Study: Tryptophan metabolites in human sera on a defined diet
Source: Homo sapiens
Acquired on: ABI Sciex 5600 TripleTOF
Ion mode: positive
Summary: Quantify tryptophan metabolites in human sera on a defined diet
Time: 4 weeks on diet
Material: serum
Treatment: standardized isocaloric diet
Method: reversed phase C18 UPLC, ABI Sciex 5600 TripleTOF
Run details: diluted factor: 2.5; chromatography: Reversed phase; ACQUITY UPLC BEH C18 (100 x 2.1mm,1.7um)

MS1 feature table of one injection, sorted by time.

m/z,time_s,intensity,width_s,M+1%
393.259,775,1.3e2,25,-
315.211,775,1.3e2,23,-
183.156,775,9.7e1,11,-
265.133,775,9.1e1,44,-
240.222,775,8.0e1,41,-
269.205,777,3.3e2,11,-
362.319,777,1.2e2,16,-
317.211,777,9.1e1,32,-
315.251,777,8.1e1,25,-
178.176,777,8.1e1,25,-
235.121,777,8.1e1,37,-
295.185,780,1.8e2,80,-
255.187,780,1.6e2,25,-
367.376,780,1.5e2,51,-
311.183,780,1.3e2,9,-
203.200,780,1.2e2,21,-
420.370,780,8.6e1,16,-
195.157,782,2.5e2,9,-
267.188,782,2.2e2,12,-
479.388,782,2.1e2,30,-
425.262,782,1.7e2,23,-
239.227,782,1.7e2,16,-
221.213,782,1.5e2,9,-
269.168,782,1.4e2,34,-
268.135,782,9.0e1,14,-
367.252,784,3.4e2,16,-
336.290,784,2.4e2,16,-
494.378,784,1.8e2,12,-
191.199,784,1.3e2,28,-
309.204,784,1.1e2,14,-
292.191,787,1.3e2,14,-
191.162,787,1.2e2,28,-
356.335,789,2.7e2,46,-
403.296,789,2.6e2,16,-
337.278,789,1.8e2,21,-
307.188,789,1.7e2,64,-
365.273,789,1.2e2,16,-
391.828,789,1.2e2,23,-
344.326,789,1.1e2,18,-
267.153,789,1.0e2,18,-
331.248,789,1.0e2,16,-
335.258,791,2.9e2,51,-
199.190,791,2.9e2,18,-
207.159,791,1.4e2,28,-
218.134,791,1.4e2,46,-
123.127,791,8.8e1,25,-
253.168,794,3.1e2,14,-
55.011,794,3.1e2,37,-
311.163,794,3.0e2,11,-
237.172,794,2.8e2,25,-
309.239,794,2.6e2,48,-
371.862,794,2.1e2,53,-
220.203,794,2.1e2,41,-
359.261,794,2.0e2,25,-
367.217,794,1.4e2,25,-
400.819,794,1.2e2,18,-
70.996,794,1.2e2,16,-
181.177,794,1.1e2,11,-
353.234,794,1.1e2,18,-
205.181,794,7.2e1,18,-
88.119,794,6.4e1,16,-
349.227,796,3.5e2,62,-
277.208,796,3.3e2,34,-
114.101,796,3.3e2,21,-
157.099,796,3.2e2,21,-
221.210,796,3.1e2,16,-
99.977,796,2.1e2,11,-
194.137,796,2.1e2,18,-
100.965,796,1.9e2,39,-
123.092,796,1.7e2,48,-
265.208,796,1.3e2,32,-
279.680,796,1.0e2,18,-
257.165,796,9.1e1,18,-
423.249,798,2.5e2,12,-
254.240,798,2.4e2,14,-
291.681,798,1.8e2,25,-
84.003,798,1.6e2,147,-
403.830,798,1.3e2,32,-
359.337,798,9.9e1,34,-
53.847,798,7.7e1,18,-
125.107,800,3.6e2,9,-
307.224,800,3.6e2,18,-
237.209,800,3.0e2,25,-
325.239,800,2.7e2,14,-
155.121,800,2.1e2,16,-
199.116,800,2.1e2,30,-
305.245,800,2.1e2,37,-
293.203,800,1.8e2,23,-
350.293,800,1.8e2,18,-
188.073,800,1.3e2,166,-
151.127,800,1.3e2,14,-
263.190,800,1.2e2,18,-
357.845,803,2.1e2,83,-
378.370,803,2.1e2,32,-
417.338,803,2.0e2,23,-
351.256,803,1.9e2,57,-
421.816,803,1.8e2,28,-
405.339,803,1.5e2,41,-
197.138,805,1.6e2,16,-
398.263,807,2.8e2,30,-
395.379,807,2.3e2,18,-
277.172,807,2.0e2,23,-
409.302,807,1.6e2,23,-
454.841,807,1.1e2,14,-
333.242,807,1.1e2,32,-
414.279,810,3.4e2,25,-
294.276,810,3.2e2,14,-
351.218,810,2.3e2,46,-
259.197,810,1.8e2,32,-
251.227,810,1.5e2,23,-
385.228,810,1.2e2,18,-
179.161,810,1.2e2,14,-
371.282,810,1.1e2,16,-
323.258,810,1.1e2,28,-
345.249,810,1.1e2,21,-
388.292,812,3.4e2,18,-
489.413,812,3.4e2,16,-
289.285,812,3.1e2,11,-
451.368,812,2.9e2,9,-
467.430,812,2.6e2,16,-
411.389,812,2.1e2,25,-
367.249,812,2.1e2,16,-
366.343,812,1.3e2,23,-
225.209,812,1.1e2,32,-
451.285,812,8.4e1,11,-
405.382,814,3.7e2,21,-
299.327,814,2.8e2,39,-
351.261,814,2.5e2,11,-
351.343,814,2.3e2,30,-
295.261,814,2.2e2,62,-
442.352,814,2.2e2,21,-
385.320,814,2.0e2,21,-
327.246,814,1.9e2,18,-
316.258,814,1.9e2,18,-
490.416,814,1.9e2,11,-
353.271,817,3.6e2,21,-
369.228,817,2.9e2,37,-
349.327,817,2.0e2,62,-
363.218,817,1.4e2,16,-
337.312,819,3.3e2,12,-
243.237,819,3.1e2,78,-
281.205,819,2.6e2,18,-
317.251,819,2.5e2,23,-
336.168,819,2.0e2,37,-
365.236,819,1.9e2,34,-
393.306,819,1.3e2,16,-
315.213,821,3.3e2,16,-
425.331,821,3.0e2,23,-
207.196,821,2.7e2,14,-
431.348,821,2.5e2,21,-
319.229,821,2.2e2,64,-
391.827,821,1.3e2,37,-
416.838,821,1.1e2,23,-
372.404,823,3.2e2,57,-
271.218,823,3.1e2,9,-
135.129,823,2.8e2,25,-
455.367,823,2.8e2,14,-
197.174,823,2.7e2,7,-
459.370,823,2.7e2,14,-
109.110,823,2.6e2,11,-
167.050,823,2.5e2,21,-
361.208,823,2.5e2,18,-
95.093,823,2.5e2,14,-
147.131,823,2.4e2,14,-
302.178,823,2.3e2,9,-
233.250,823,2.2e2,21,-
405.338,823,2.2e2,28,-
214.203,823,2.2e2,28,-
149.147,823,2.2e2,21,-
371.206,823,2.2e2,23,-
433.312,823,2.1e2,14,-
387.369,823,2.0e2,23,-
377.309,823,2.0e2,18,-
280.267,823,1.9e2,94,-
449.416,823,1.8e2,41,-
153.141,823,1.8e2,30,-
270.308,823,1.8e2,57,-
419.801,823,1.7e2,28,-
407.328,823,1.6e2,30,-
344.262,823,1.5e2,30,-
111.125,823,1.5e2,21,-
213.207,823,1.4e2,28,-
107.094,823,1.3e2,21,-
163.127,823,1.3e2,46,-
421.383,823,1.3e2,57,-
263.225,823,1.3e2,23,-
437.320,823,1.3e2,11,-
81.076,823,1.2e2,11,-
306.198,823,1.2e2,18,-
149.108,823,1.1e2,7,-
171.097,823,1.1e2,16,-
121.112,823,1.1e2,62,-
167.122,823,1.0e2,28,-
428.340,826,2.7e2,14,-
299.294,826,2.6e2,39,-
279.125,826,2.3e2,44,-
92.044,826,1.0e2,28,-
181.140,828,2.4e2,9,-
245.252,828,2.0e2,53,-
341.310,828,1.9e2,18,-
145.136,828,1.2e2,37,-
465.376,830,2.4e2,23,-
69.049,830,2.4e2,55,-
94.073,830,9.5e1,37,-
153.105,830,9.4e1,34,-
187.080,830,8.3e1,37,-
298.343,833,3.2e2,23,-
324.253,833,2.8e2,16,-
313.316,833,1.9e2,23,-
476.371,833,1.8e2,25,-
237.246,833,1.7e2,18,-
321.282,833,1.7e2,28,-
219.233,833,1.5e2,41,-
379.325,833,1.4e2,14,-
416.328,833,1.1e2,23,-
423.820,835,3.5e2,57,-
385.359,835,2.9e2,23,-
373.283,835,2.7e2,12,-
421.815,835,2.3e2,46,64
421.313,835,2.0e2,18,-
255.224,835,1.7e2,34,-
420.808,835,1.5e2,28,-
343.172,835,1.4e2,30,-
243.159,835,9.6e1,18,-
53.847,835,8.9e1,46,-
240.123,837,1.9e2,23,-
265.209,837,1.9e2,14,-
294.242,840,2.1e2,16,-
409.804,840,1.9e2,71,-
203.198,840,1.4e2,18,-
229.167,840,1.1e2,23,-
99.977,840,1.1e2,46,-
125.105,840,1.1e2,37,-
97.961,840,9.1e1,18,-
74.065,840,8.1e1,37,-
457.363,842,3.0e2,9,-
371.360,842,2.6e2,16,-
423.315,842,2.6e2,83,-
249.210,842,2.3e2,18,-
457.334,842,1.7e2,23,-
283.295,842,1.6e2,30,-
394.345,842,1.4e2,9,-
194.136,842,1.3e2,16,-
421.372,842,1.3e2,21,-
253.169,842,1.1e2,18,-
469.421,842,1.1e2,14,-
259.270,842,1.0e2,37,-
285.290,842,9.3e1,34,-
217.217,842,8.2e1,23,-
253.244,844,3.2e2,23,-
465.876,844,3.1e2,9,44
446.841,844,2.5e2,16,-
444.363,844,2.0e2,30,-
312.362,844,1.9e2,23,-
405.419,844,1.8e2,23,-
395.374,844,1.5e2,53,-
283.203,844,1.2e2,21,-
103.964,844,1.1e2,32,-
143.973,844,1.1e2,32,-
369.225,846,2.5e2,16,-
297.275,846,1.9e2,28,-
435.402,846,1.8e2,21,-
485.377,846,1.7e2,9,-
435.847,846,1.4e2,9,-
377.312,846,1.4e2,21,-
425.832,846,1.3e2,30,-
205.216,846,6.7e1,18,-
104.115,849,2.9e2,11,-
262.175,851,2.1e2,18,-
378.369,851,1.2e2,28,-
265.206,851,8.0e1,18,-
383.340,853,2.1e2,46,-
413.831,853,2.0e2,39,-
476.022,853,1.2e2,14,-
436.832,853,9.9e1,25,-
351.219,853,8.7e1,21,-
446.370,856,3.5e2,16,-
377.305,856,3.0e2,16,-
393.265,856,2.5e2,11,-
404.838,856,2.2e2,16,-
221.176,856,2.0e2,28,-
352.349,856,1.6e2,32,-
337.271,856,1.6e2,55,-
405.345,856,1.5e2,18,-
267.149,856,8.7e1,28,-
295.184,858,2.5e2,11,-
282.310,858,1.7e2,92,-
305.283,858,7.0e1,14,-
359.245,860,3.2e2,16,-
455.387,860,3.1e2,14,-
441.289,860,2.1e2,16,-
317.246,860,1.9e2,25,-
429.293,860,1.9e2,18,-
418.379,860,1.6e2,11,-
432.439,860,1.4e2,25,-
350.268,860,9.5e1,21,-
161.640,863,1.9e2,12,-
416.335,863,1.0e2,21,-
306.311,865,3.6e2,16,-
487.392,865,3.5e2,23,-
494.902,865,3.4e2,11,52
486.388,865,2.5e2,16,42
417.383,865,2.4e2,23,-
485.372,865,1.8e2,21,-
269.277,865,1.5e2,34,-
422.348,865,1.4e2,25,-
435.398,865,1.2e2,16,-
483.910,865,8.9e1,9,-
460.300,867,2.5e2,9,-
399.357,867,2.2e2,34,-
465.297,867,1.8e2,16,-
472.885,867,1.8e2,18,-
341.338,867,1.4e2,18,-
263.226,867,1.0e2,18,-
491.368,869,2.9e2,37,-
383.252,869,2.8e2,7,-
470.388,869,2.0e2,16,-
394.272,869,1.8e2,16,-
464.430,869,1.6e2,16,-
401.386,869,1.5e2,16,-
283.257,869,1.2e2,21,-
319.263,869,1.2e2,21,-
287.304,869,7.7e1,64,-
469.383,872,3.7e2,32,-
385.353,872,2.9e2,23,-
308.330,872,2.9e2,11,-
427.296,872,2.0e2,53,-
351.293,872,1.7e2,39,-
395.322,872,1.4e2,11,-
350.292,872,9.1e1,37,-
429.303,874,2.7e2,12,-
491.428,874,1.9e2,74,-
419.302,874,1.8e2,16,-
361.312,874,1.8e2,48,-
405.341,874,1.8e2,25,-
373.317,874,1.7e2,14,-
417.349,874,1.7e2,12,-
341.242,874,1.6e2,9,-
447.432,874,1.6e2,28,-
313.200,874,1.5e2,25,-
457.404,874,1.2e2,14,-
287.268,874,1.1e2,14,-
433.346,874,1.1e2,18,-
437.238,874,1.0e2,16,-
97.109,874,7.3e1,18,-
301.244,876,3.3e2,11,-
473.346,876,2.9e2,21,-
295.228,876,2.7e2,12,-
363.221,876,1.7e2,23,-
271.292,876,1.6e2,12,-
309.240,876,1.1e2,25,-
385.225,876,1.1e2,14,-
203.200,876,1.0e2,51,-
389.313,879,3.5e2,23,-
355.149,879,2.9e2,21,-
251.228,879,2.7e2,14,-
417.288,879,2.3e2,21,-
205.179,879,1.9e2,32,-
339.383,879,1.7e2,18,-
343.170,879,1.6e2,25,-
333.276,879,9.0e1,12,-
342.319,881,3.6e2,28,-
393.258,881,1.6e2,18,-
351.218,881,8.6e1,18,-
468.364,883,2.9e2,14,-
367.341,883,2.5e2,90,-
300.179,883,2.3e2,32,-
395.311,883,2.2e2,30,-
395.377,883,1.8e2,44,-
356.337,883,1.5e2,34,-
439.273,883,1.5e2,23,-
429.384,883,1.4e2,11,-
475.435,883,1.4e2,25,-
179.124,883,6.7e1,18,-
277.246,886,2.0e2,64,-
221.175,886,1.4e2,11,-
165.143,886,1.2e2,16,-
193.142,886,1.1e2,18,-
213.133,886,1.0e2,28,-
84.966,886,9.0e1,39,-
397.803,886,7.5e1,21,-
463.394,888,3.5e2,23,-
459.384,888,2.6e2,16,-
311.217,888,2.4e2,39,-
487.421,888,2.1e2,37,-
497.401,888,1.8e2,14,-
386.354,888,1.4e2,16,-
283.206,888,1.4e2,25,-
335.257,888,1.3e2,11,-
416.331,888,1.2e2,16,-
485.417,888,1.1e2,18,-
255.223,888,1.1e2,41,-
409.811,888,1.0e2,16,-
237.137,888,1.0e2,18,-
306.196,888,1.0e2,37,-
285.289,888,9.2e1,21,-
285.164,888,8.7e1,9,-
324.328,888,7.0e1,18,-
181.177,890,1.9e2,28,-
240.221,890,1.6e2,12,-
